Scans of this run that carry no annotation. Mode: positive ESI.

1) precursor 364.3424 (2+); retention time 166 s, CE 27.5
- Large (above 50% of base peak): 66.3780	90.9772	151.0967	306.8527
- Medium (10-50%): 57.0708	66.3800	71.0863	73.0292	80.9485	89.0604	97.0081	164.9209	251.0477	252.0504

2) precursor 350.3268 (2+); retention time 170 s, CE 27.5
- Large (above 50% of base peak): 66.0053	151.0968
- Medium (10-50%): 57.0707	71.0863	85.1019	89.0604	90.9773	107.0707	133.0863	164.9209
- Small (below 10%): 80.9486	97.0058	97.0090	224.8764

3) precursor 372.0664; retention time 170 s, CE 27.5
- Large (above 50% of base peak): 65.8817	283.2637
- Medium (10-50%): 97.0061	98.9846	174.9923	327.0794
- Small (below 10%): 80.9486	82.9455	90.9772	97.0094	122.1596	133.9539	198.2523	220.2700

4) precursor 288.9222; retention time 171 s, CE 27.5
- Large (above 50% of base peak): 90.9773
- Medium (10-50%): 65.8816	220.9349
- Small (below 10%): 57.0707	69.0629	71.0863	82.9456	85.1019	89.0603	97.0053	97.0086	107.0708	164.9210	171.1383

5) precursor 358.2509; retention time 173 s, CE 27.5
- Large (above 50% of base peak): 91.0549	149.0239	164.9209
- Medium (10-50%): 66.0994	90.9773	97.0063	97.0092	209.0816	215.0836	222.8798	230.7700	275.1411	313.9507
- Small (below 10%): 133.1009

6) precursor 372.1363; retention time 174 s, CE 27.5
- Large (above 50% of base peak): 283.2636
- Medium (10-50%): 65.9538	90.9773
- Small (below 10%): 65.9519	80.9485	82.9457	97.0054	97.0086	98.9847	107.9676	164.9212	174.9924	286.0090	327.0788

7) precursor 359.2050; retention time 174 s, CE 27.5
- Large (above 50% of base peak): 164.9209
- Medium (10-50%): 80.9486	96.9224	97.0053	97.0087	222.8794	232.9080
- Small (below 10%): 90.9773	91.0549	111.9668	154.9577	215.9800	275.1390	341.3544

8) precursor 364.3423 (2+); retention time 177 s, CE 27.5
- Large (above 50% of base peak): 117.0551
- Medium (10-50%): 57.0708	66.4085	66.4106	73.0292	89.0604	90.9773	97.0067	119.0707	151.0968	179.0918	306.8524
- Small (below 10%): 107.0708	147.0654

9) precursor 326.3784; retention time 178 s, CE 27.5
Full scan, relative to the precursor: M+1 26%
- Large (above 50% of base peak): 326.3786
- Medium (10-50%): 98.9848
- Small (below 10%): 59.0500	80.9487	82.9457	97.0079	117.0915	159.0418	164.9209	174.9926	198.1045

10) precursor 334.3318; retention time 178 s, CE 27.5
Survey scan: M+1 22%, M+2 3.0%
- Large (above 50% of base peak): 66.0287	66.0307	80.9486
- Medium (10-50%): 57.0708	82.9456	85.1020	90.9772	97.0054	97.0081	164.9208	167.9512	203.1935	229.1733	276.1965

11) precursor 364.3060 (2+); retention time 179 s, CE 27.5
- Large (above 50% of base peak): 117.0551
- Medium (10-50%): 66.2606	89.0604	90.9772	119.0708	151.0967	179.0918	306.8519
- Small (below 10%): 57.0707	66.2587	73.0292	80.9485	133.0863	164.9210

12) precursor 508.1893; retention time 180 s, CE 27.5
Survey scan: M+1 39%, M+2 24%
- Large (above 50% of base peak): 90.9773	97.0064	97.0096
- Medium (10-50%): 104.8591	126.0170	158.0423	158.9646	205.8006	206.8952	212.7844	218.9190	311.0692	448.7025	449.9173

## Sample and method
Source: Homo sapiens
MS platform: Thermo Q Exactive Orbitrap
Extract: hexane phase
Time: day 6
Material: Adipocyte spheroids
Method: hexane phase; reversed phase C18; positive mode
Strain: TERT-hWA
Treatment: adipogenic differentiation cocktail
Title: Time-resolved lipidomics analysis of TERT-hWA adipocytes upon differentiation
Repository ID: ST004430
